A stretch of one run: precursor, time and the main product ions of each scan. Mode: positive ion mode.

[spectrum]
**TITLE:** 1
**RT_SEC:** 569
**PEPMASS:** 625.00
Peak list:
445.3136|100
357.1475|63
365.1364|57
236.1649|49
351.1300|41
388.2126|37
306.1338|34
419.2409|30
277.1079|24
446.3166|23
221.1407|21
489.3393|21
165.0578|20
207.0661|20

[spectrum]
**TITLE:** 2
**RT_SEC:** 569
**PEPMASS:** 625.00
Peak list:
445.3137|100
357.1475|56
489.3393|43
351.1306|38
236.1648|38
463.2669|30
388.2121|25
446.3158|23
365.1368|23
390.1895|21
306.1339|21
207.0658|19
277.1094|17
221.1402|15

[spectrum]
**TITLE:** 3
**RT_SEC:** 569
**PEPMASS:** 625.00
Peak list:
445.3135|100
463.2665|76
489.3399|74
357.1476|52
351.1306|35
446.3158|25
390.1890|24
236.1653|23
207.0657|22
490.3423|19
464.2696|18
451.2312|18
413.1236|14
388.2130|13

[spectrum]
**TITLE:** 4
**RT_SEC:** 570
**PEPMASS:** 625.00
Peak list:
463.2666|100
489.3397|66
445.3138|60
357.1472|29
464.2702|25
207.0656|21
351.1304|21
490.3416|17
413.1231|17
390.1891|16
451.2309|15
119.0858|15
446.3161|13
265.1079|13

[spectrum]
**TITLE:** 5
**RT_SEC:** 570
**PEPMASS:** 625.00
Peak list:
463.2667|100
489.3397|50
445.3136|30
464.2697|24
207.0660|22
413.1232|18
357.1470|17
265.1080|13
351.1308|13
119.0857|12
490.3410|12
451.2309|12
619.1810|12
471.1650|11

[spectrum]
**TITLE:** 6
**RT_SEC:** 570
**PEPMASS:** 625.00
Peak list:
463.2666|100
489.3396|45
207.0659|29
464.2701|25
413.1231|23
361.2349|19
265.1076|17
445.3129|16
619.1804|15
471.1649|15
357.1473|13
149.0237|12
490.3413|12
119.0859|11

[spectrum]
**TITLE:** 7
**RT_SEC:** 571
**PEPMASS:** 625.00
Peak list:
463.2668|100
489.3397|51
207.0656|43
361.2351|38
413.1231|34
265.1074|26
464.2698|25
619.1815|23
471.1651|21
533.3654|20
149.0236|17
357.1472|13
490.3412|13
355.0814|12

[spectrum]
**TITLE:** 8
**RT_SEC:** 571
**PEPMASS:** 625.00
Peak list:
463.2668|100
207.0656|81
489.3399|79
361.2350|71
413.1232|65
533.3658|59
265.1077|44
471.1650|40
619.1808|39
149.0237|31
464.2703|25
355.0814|22
490.3409|20
357.1476|18

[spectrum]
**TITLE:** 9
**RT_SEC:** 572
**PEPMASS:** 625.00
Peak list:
533.3659|100
207.0657|99
489.3397|91
361.2351|78
413.1231|78
463.2666|58
265.1075|54
619.1810|47
471.1648|45
149.0235|41
534.3671|29
355.0814|28
507.2932|26
490.3394|25

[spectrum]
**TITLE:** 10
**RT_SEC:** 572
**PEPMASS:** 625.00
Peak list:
533.3660|100
207.0656|89
413.1231|68
489.3395|66
507.2935|59
361.2354|48
265.1074|46
619.1813|40
149.0235|38
471.1653|37
534.3676|28
355.0814|26
463.2671|20
451.2311|18

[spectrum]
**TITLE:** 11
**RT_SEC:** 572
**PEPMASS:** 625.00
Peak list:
507.2933|100
533.3666|88
207.0658|73
413.1237|57
489.3395|40
265.1078|37
619.1811|33
149.0239|31
471.1656|31
508.2970|27
361.2357|25
534.3669|25
577.3926|22
355.0817|22

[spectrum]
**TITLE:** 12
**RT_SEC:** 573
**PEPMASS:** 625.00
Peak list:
507.2932|100
533.3662|53
207.0658|45
413.1231|33
577.3921|29
508.2964|26
265.1076|21
149.0237|20
619.1810|19
434.2153|18
534.3652|17
471.1649|16
489.3399|16
451.2309|15

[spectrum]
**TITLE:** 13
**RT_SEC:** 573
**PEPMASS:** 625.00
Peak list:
507.2929|100
533.3660|46
577.3922|43
207.0658|34
508.2967|27
413.1236|25
434.2147|23
149.0237|16
265.1079|15
534.3644|14
451.2310|14
578.3920|14
405.2607|14
619.1813|14

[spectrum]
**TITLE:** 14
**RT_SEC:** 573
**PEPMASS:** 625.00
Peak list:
507.2932|100
577.3922|63
533.3663|48
405.2613|45
434.2153|36
207.0657|35
508.2967|26
413.1233|24
578.3928|22
451.2310|18
149.0235|17
534.3629|16
265.1072|13
619.1813|13

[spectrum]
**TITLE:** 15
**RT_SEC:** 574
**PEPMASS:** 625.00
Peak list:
405.2613|100
507.2935|68
577.3923|67
434.2156|43
533.3659|38
207.0660|29
578.3915|23
451.2310|23
406.2649|22
413.1235|19
621.4183|17
551.3198|17
508.2964|17
149.0237|16

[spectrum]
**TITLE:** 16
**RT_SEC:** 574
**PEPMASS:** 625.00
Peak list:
405.2615|100
577.3926|36
311.2951|31
434.2157|27
406.2650|23
551.3198|22
621.4187|21
507.2938|19
451.2308|16
533.3661|15
207.0663|13
578.3898|12
430.3895|9
415.2106|8

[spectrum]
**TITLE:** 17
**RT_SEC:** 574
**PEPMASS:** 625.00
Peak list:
311.2948|100
405.2614|96
430.3893|31
551.3193|29
577.3920|24
621.4183|23
406.2649|22
312.2981|21
434.2152|20
451.2302|12
578.3895|9
431.3932|8
552.3223|8
622.4180|8

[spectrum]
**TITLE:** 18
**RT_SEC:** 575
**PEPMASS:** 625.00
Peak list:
311.2957|100
405.2612|83
430.3889|62
551.3193|35
621.4182|25
312.2985|20
406.2647|19
577.3918|19
434.2151|17
431.3923|17
451.2305|10
552.3221|10
622.4181|9
515.2620|7

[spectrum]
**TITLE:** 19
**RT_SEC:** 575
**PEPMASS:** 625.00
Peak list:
311.2948|100
430.3898|38
405.2616|28
312.2989|18
551.3193|16
621.4186|11
431.3930|10
434.2155|7
577.3924|7
406.2649|6
427.2100|4
552.3225|4
622.4171|4

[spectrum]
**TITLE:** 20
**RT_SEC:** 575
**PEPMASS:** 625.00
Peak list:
311.2948|100
430.3897|27
312.2989|21
405.2616|12
551.3196|9
621.4186|7
431.3930|7
427.2096|7
421.2332|6
434.2158|5

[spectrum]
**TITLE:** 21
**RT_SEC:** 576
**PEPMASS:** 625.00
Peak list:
311.2945|100
430.3892|24
421.2326|18
312.2975|16
427.2092|13
449.2875|8
621.4183|7
431.3927|6
405.2610|6
551.3193|6
434.2149|5
321.1438|4

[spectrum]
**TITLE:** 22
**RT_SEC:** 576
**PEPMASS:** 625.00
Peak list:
311.2948|100
421.2328|87
449.2872|48
427.2093|44
430.3893|32
312.2980|21
321.1439|20
595.3458|17
422.2365|16
621.4183|15
478.2415|13
450.2912|12
146.9821|11
428.2127|10

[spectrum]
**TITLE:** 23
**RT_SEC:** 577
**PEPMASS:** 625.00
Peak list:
421.2329|100
449.2874|73
427.2094|39
311.2946|38
321.1439|23
422.2362|20
450.2908|18
595.3456|18
478.2418|15
146.9820|13
430.3893|12
621.4181|9
428.2131|9
312.2981|8

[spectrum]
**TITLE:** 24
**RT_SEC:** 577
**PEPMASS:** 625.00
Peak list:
421.2331|100
449.2876|96
427.2093|32
450.2909|24
321.1440|23
422.2362|21
595.3455|17
478.2411|17
311.2949|14
146.9822|13
428.2130|8
199.0735|7
221.0552|6
596.3494|6

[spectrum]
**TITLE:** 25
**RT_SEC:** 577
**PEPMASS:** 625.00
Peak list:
449.2876|100
421.2331|85
450.2910|25
427.2094|24
321.1440|20
478.2411|18
422.2365|17
595.3452|13
146.9820|11
415.2101|6
311.2949|6
428.2128|6
199.0732|5
221.0552|5

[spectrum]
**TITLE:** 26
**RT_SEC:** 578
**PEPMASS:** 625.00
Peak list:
449.2887|100
421.2337|80
427.2104|28
450.2923|24
478.2424|21
321.1447|16
422.2371|14
146.9822|10
493.3145|10
595.3473|9
415.2103|8
428.2136|6
434.2163|5
199.0732|5

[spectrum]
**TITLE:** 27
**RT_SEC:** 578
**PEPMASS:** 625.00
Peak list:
449.2874|100
421.2328|62
427.2094|43
493.3135|41
478.2412|32
450.2909|24
321.1442|14
232.1123|13
434.2154|13
422.2366|11
494.3171|11
415.2099|11
428.2130|10
522.2682|9

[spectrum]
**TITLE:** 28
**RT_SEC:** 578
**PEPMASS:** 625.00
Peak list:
493.3134|100
427.2091|57
449.2875|54
360.3629|37
478.2412|36
232.1128|33
421.2329|27
494.3172|27
434.2147|18
522.2675|16
428.2126|14
450.2907|13
268.3001|13
91.0547|9

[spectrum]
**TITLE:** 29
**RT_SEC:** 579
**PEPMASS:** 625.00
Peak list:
493.3136|100
427.2092|44
360.3626|44
232.1126|34
494.3169|26
478.2412|20
268.3002|14
522.2675|14
449.2874|13
434.2152|11
361.3661|11
428.2126|11
91.0545|9
233.1161|7

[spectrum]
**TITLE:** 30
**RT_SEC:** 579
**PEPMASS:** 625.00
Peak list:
493.3137|100
360.3625|42
427.2092|38
232.1124|36
494.3168|27
268.3004|14
478.2414|14
522.2673|14
361.3659|11
428.2131|9
91.0544|9
434.2150|8
233.1158|7
154.0660|7

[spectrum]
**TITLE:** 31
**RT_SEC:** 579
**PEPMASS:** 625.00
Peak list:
493.3140|100
232.1126|41
427.2094|38
360.3628|35
494.3174|27
522.2679|16
537.3401|13
268.3004|12
478.2419|10
361.3665|9
428.2128|9
154.0658|8
233.1159|8
91.0546|8

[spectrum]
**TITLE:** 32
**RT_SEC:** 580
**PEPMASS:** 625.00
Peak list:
493.3135|100
232.1125|48
427.2093|42
537.3394|38
360.3625|30
494.3172|27
522.2674|23
538.3430|11
428.2126|10
268.3001|10
233.1160|9
154.0655|9
478.2414|9
434.2150|8

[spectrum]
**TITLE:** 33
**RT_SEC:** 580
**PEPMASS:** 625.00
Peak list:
537.3397|100
493.3135|88
232.1125|49
427.2094|45
522.2673|33
538.3430|29
494.3172|23
360.3626|22
428.2129|11
233.1161|9
434.2153|9
154.0657|9
523.2706|9
553.3141|8

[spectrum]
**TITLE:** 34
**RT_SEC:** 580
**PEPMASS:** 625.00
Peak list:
537.3399|100
538.3435|30
493.3138|29
522.2673|22
232.1129|20
427.2094|20
515.2620|8
553.3136|8
494.3172|8
581.3654|8
360.3631|7
539.3456|6
523.2709|6
133.0867|5

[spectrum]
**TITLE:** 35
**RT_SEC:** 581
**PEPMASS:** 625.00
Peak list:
537.3393|100
538.3442|27
581.3657|19
522.2674|19
427.2094|11
493.3143|10
515.2622|9
553.3140|8
232.1130|8
582.3691|6
133.0867|5
515.3583|5
566.2941|5
523.2709|5

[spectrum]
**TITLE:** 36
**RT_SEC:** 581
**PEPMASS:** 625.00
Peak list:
537.3402|100
581.3657|37
538.3445|23
522.2672|16
582.3695|12
427.2095|9
515.2620|8
553.3141|6
566.2939|6
478.2415|6
539.3517|5
133.0864|5
312.3629|5
597.3392|4

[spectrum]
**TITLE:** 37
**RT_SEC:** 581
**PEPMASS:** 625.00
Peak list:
581.3664|100
537.3400|83
582.3696|32
538.3436|23
522.2678|22
427.2098|18
312.3630|17
383.2043|15
566.2942|12
478.2416|12
597.3403|12
515.2623|10
133.0865|8
553.3145|7

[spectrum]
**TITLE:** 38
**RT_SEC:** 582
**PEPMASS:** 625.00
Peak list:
581.3666|100
537.3401|39
383.2043|32
582.3705|29
312.3632|22
427.2093|19
522.2681|16
597.3396|14
566.2938|12
478.2422|12
538.3436|11
133.0865|8
559.3842|7
515.2621|7

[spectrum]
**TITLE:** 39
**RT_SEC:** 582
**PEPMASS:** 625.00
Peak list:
581.3657|100
383.2044|50
582.3702|29
312.3627|17
427.2093|16
537.3396|12
384.2077|11
597.3394|10
478.2414|9
566.2935|9
522.2670|8
327.1416|8
133.0864|6
559.3842|5

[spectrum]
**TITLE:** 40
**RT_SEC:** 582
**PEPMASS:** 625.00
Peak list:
581.3659|100
383.2044|93
582.3693|32
312.3627|20
427.2093|18
327.1417|17
384.2076|15
597.3401|12
566.2940|11
478.2414|10
133.0864|9
620.4364|7
277.2166|7
522.2671|7

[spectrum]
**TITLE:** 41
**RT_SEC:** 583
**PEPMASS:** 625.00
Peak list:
383.2038|100
581.3657|34
384.2083|17
327.1418|14
582.3691|11
312.3629|7
427.2093|7
566.2934|5
620.4366|5
267.1208|5
133.0864|5
478.2415|5

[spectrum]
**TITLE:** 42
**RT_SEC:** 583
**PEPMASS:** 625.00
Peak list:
383.2044|100
384.2077|17
327.1416|10
581.3655|9
267.1207|4

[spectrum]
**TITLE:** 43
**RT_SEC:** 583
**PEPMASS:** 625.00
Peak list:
383.2040|100
384.2078|19
327.1417|8

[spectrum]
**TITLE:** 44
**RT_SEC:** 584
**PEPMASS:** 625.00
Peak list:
383.2042|100
384.2076|17
327.1418|7

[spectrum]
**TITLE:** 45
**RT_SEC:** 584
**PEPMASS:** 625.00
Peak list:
383.2044|100
384.2076|17
327.1418|6

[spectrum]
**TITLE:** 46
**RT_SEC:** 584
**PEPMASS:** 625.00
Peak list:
383.2039|100
384.2081|17
327.1418|6

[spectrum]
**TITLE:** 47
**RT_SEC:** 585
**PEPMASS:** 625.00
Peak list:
383.2040|100
384.2077|18
327.1420|5

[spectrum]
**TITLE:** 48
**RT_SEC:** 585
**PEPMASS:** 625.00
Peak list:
383.2042|100
384.2080|17
228.2331|5
327.1421|4

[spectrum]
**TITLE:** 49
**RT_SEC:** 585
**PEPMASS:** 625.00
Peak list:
383.2050|100
228.2327|23
384.2078|22
399.1790|18
522.2666|17
133.0864|10
327.1417|9
566.2936|7
277.2167|6
610.3214|6
177.1121|6
383.4024|5
521.2308|5
523.2714|4

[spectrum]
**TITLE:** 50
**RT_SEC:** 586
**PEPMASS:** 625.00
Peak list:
383.2045|100
399.1793|41
228.2331|39
522.2662|32
566.2942|20
133.0865|20
384.2077|17
277.2166|12
177.1120|11
521.2311|9
610.3201|9
523.2711|8
89.0602|8
327.1424|7

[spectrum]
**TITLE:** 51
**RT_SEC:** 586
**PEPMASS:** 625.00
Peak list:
399.1790|100
383.2042|83
566.2940|63
522.2667|61
228.2327|59
133.0867|48
277.2173|28
177.1123|27
521.2303|20
567.2975|20
434.2548|19
89.0601|19
393.1622|18
412.2422|18

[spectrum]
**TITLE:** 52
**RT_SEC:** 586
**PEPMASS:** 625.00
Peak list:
399.1790|100
566.2942|74
522.2660|46
133.0864|44
434.2558|38
383.2050|33
228.2331|28
177.1122|26
412.2436|26
277.2169|24
567.2976|22
393.1622|18
89.0601|18
521.2308|17

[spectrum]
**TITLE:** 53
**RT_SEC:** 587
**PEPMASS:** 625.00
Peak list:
399.1805|100
566.2966|81
434.2575|79
133.0867|47
456.2701|44
89.0598|40
434.7599|35
412.2447|33
522.2684|33
177.1123|27
610.3223|25
567.2983|23
456.7733|22
383.2057|22

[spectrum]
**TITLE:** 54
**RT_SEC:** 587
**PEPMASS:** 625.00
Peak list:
399.1796|100
434.2563|87
566.2946|87
456.2692|75
133.0867|43
434.7575|38
456.7709|37
610.3203|37
515.2621|34
522.2665|31
478.2798|29
177.1121|24
412.2437|23
567.2976|22

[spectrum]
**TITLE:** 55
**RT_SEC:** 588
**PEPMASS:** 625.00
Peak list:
456.2689|100
566.2946|74
399.1792|74
434.2562|71
478.2785|56
456.7712|50
610.3201|44
133.0866|37
515.2614|35
434.7570|34
478.7848|27
522.2666|24
567.2973|22
177.1117|20

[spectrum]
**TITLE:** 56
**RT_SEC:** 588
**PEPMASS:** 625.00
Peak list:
456.2688|100
478.2776|92
566.2939|57
399.1792|54
456.7708|51
434.2565|48
610.3199|44
478.7844|42
500.2958|32
515.2618|32
133.0868|29
434.7578|20
567.2977|17
522.2689|17

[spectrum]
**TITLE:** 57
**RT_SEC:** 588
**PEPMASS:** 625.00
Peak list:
478.2785|100
456.2695|74
500.2964|51
478.7846|46
610.3203|38
566.2951|37
456.7717|36
399.1796|34
515.2621|25
434.2571|25
500.7976|24
133.0866|21
479.2834|15
522.3062|15

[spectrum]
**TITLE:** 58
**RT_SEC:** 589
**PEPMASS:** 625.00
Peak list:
478.2799|100
500.2959|73
456.2693|51
478.7852|45
610.3207|38
500.7973|37
522.3068|35
566.2958|27
521.2306|27
515.2621|26
456.7713|25
399.1793|23
133.0871|21
522.8106|18

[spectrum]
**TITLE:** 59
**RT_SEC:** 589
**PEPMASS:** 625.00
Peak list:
500.2959|100
478.2805|91
522.3077|63
500.7981|51
521.2302|47
478.7844|42
610.3213|42
515.2626|36
456.2694|33
522.8103|33
544.3218|25
566.2971|24
133.0872|23
371.1634|22

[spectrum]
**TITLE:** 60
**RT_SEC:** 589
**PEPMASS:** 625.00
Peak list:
500.2958|100
522.3066|88
521.2304|64
478.2814|62
515.2621|49
500.7976|49
522.8098|47
610.3215|47
544.3214|46
478.7844|28
544.8235|27
371.1631|27
522.2380|24
133.0865|22

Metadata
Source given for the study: cover crops
Method: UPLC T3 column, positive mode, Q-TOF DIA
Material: root exudate
Setting: hydroponic
Title: CoverCrop RootExudates LCMS/MS DIA
